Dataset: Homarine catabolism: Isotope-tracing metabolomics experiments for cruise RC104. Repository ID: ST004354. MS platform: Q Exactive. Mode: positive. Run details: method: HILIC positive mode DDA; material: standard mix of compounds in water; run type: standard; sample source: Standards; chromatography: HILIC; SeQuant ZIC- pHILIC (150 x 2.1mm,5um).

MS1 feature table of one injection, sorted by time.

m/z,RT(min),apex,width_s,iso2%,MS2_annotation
248.1126,2.15,7.4e5,13,1,C10H18NO6+
276.1439,2.15,5.7e5,12,-,
231.0861,2.15,1.7e5,13,-,
290.1230,2.15,1.0e5,12,-,
318.1544,2.15,9.5e4,13,-,
253.0679,2.15,4.8e4,12,-,
148.0967,2.17,2.1e5,17,-,
264.1438,2.27,2.4e6,8,1,
85.0289,2.27,7.9e5,13,-,
134.0811,2.27,7.9e5,10,-,C5H12NO3+
236.1126,2.27,5.1e5,10,-,
117.0548,2.27,4.6e5,8,-,
80.0500,2.27,1.9e5,28,-,
120.0656,2.27,1.6e5,8,-,
257.0419,2.27,6.6e4,10,-,
241.0680,2.29,2.7e5,10,-,
191.0289,2.29,5.3e4,8,-,
336.1107,2.29,5.1e4,7,-,
90.0376,2.32,3.4e5,21,-,
129.0546,2.32,8.1e4,7,-,
147.0651,2.32,5.6e4,8,-,
211.0575,2.36,8.2e5,12,-,
221.1844,2.36,5.2e5,5,-,
318.1656,2.36,1.8e5,7,-,C13H24N3O6+
217.1593,2.36,1.5e5,5,-,
227.0314,2.36,1.0e5,14,-,
316.1387,2.36,8.6e4,7,-,
175.1790,2.36,7.6e4,5,-,
284.2526,2.36,7.0e4,5,-,
174.1123,2.36,6.0e4,7,-,
138.0661,2.36,4.9e4,18,-,
261.1768,2.36,4.7e4,5,-,
132.1019,2.36,4.5e4,18,-,
206.1021,2.38,3.0e6,5,1,
87.0445,2.38,2.1e6,7,-,
234.1333,2.38,1.6e6,7,-,
118.0322,2.38,1.0e6,20,4,C4H8NOS+
234.0970,2.38,5.8e5,5,-,
189.0756,2.38,4.6e5,5,-,C8H13O5+
262.1282,2.38,3.6e5,5,-,
103.0393,2.38,1.9e5,7,-,
115.0755,2.38,1.7e5,5,-,
288.1074,2.38,1.6e5,7,-,
128.0706,2.38,1.5e5,7,-,
171.0650,2.38,1.4e5,7,-,
133.0859,2.38,1.3e5,5,-,
271.9849,2.38,1.1e5,4,-,
220.0814,2.38,1.1e5,4,-,
306.1001,2.38,1.1e5,5,-,
188.0916,2.38,1.1e5,14,-,
217.0704,2.38,7.6e4,5,-,
299.0613,2.38,6.8e4,4,-,
151.0963,2.38,6.2e4,8,-,
245.0274,2.38,5.2e4,4,-,
168.1229,2.38,4.5e4,8,-,
424.2172,2.38,4.2e4,5,-,
99.0444,2.38,4.1e4,5,-,
223.0455,2.40,8.1e5,5,8,C8H15O3S2+
268.1032,2.40,3.7e5,5,-,
100.0760,2.40,2.6e5,36,-,
177.0401,2.40,2.3e5,5,-,C7H13OS2+
205.0351,2.40,1.8e5,5,-,
269.9869,2.40,1.0e5,5,-,
240.0720,2.40,8.1e4,5,-,
213.0731,2.42,6.7e5,7,-,
105.0549,2.42,2.1e5,7,-,
191.0912,2.42,1.4e5,7,-,
236.1490,2.42,1.4e5,8,-,
206.1385,2.42,6.9e4,11,-,
208.1178,2.42,4.6e4,7,-,
380.1910,2.45,2.0e5,7,-,
366.2118,2.45,1.5e5,12,-,C16H32NO8+
352.1598,2.45,8.1e4,8,-,C14H26NO9+
229.0681,2.45,6.6e4,33,-,
338.1804,2.45,5.6e4,10,-,
136.0617,2.47,2.3e5,14,-,
233.0394,2.50,6.7e4,27,-,
298.0964,2.52,2.0e6,29,5,5'-methylthioadenosine; C11H15N5O3S [M+H]+
154.0973,2.55,4.4e4,29,-,
287.0611,2.84,5.1e4,43,-,
265.0792,2.86,1.0e5,29,-,
127.0502,2.96,1.8e5,33,-,Thymine; C5H6N2O2 [M+H]+
153.0769,3.22,1.1e5,30,-,C6H9N4O+
122.0713,3.22,6.7e4,8,-,
140.0816,3.35,3.2e7,28,-,
141.0787,3.35,3.4e5,27,-,
81.0453,3.35,2.3e5,31,-,
122.0713,3.39,1.1e5,22,-,
139.6540,3.39,4.7e4,17,-,
140.5113,3.46,4.4e4,17,-,
163.1327,3.48,1.4e5,65,-,
84.0579,3.54,4.9e4,18,-,
172.0966,3.62,8.7e4,30,-,
62.9824,3.67,4.7e4,91,-,
154.0861,3.71,5.2e4,37,-,
274.0907,3.74,5.3e4,35,-,
463.1964,3.74,4.8e4,35,38,
252.1087,3.75,1.7e7,39,-,Deoxyadenosine; C10H13N5O3 [M+H]+
136.0617,3.75,5.9e6,39,-,C5H6N5+
253.1064,3.75,2.9e5,38,5,
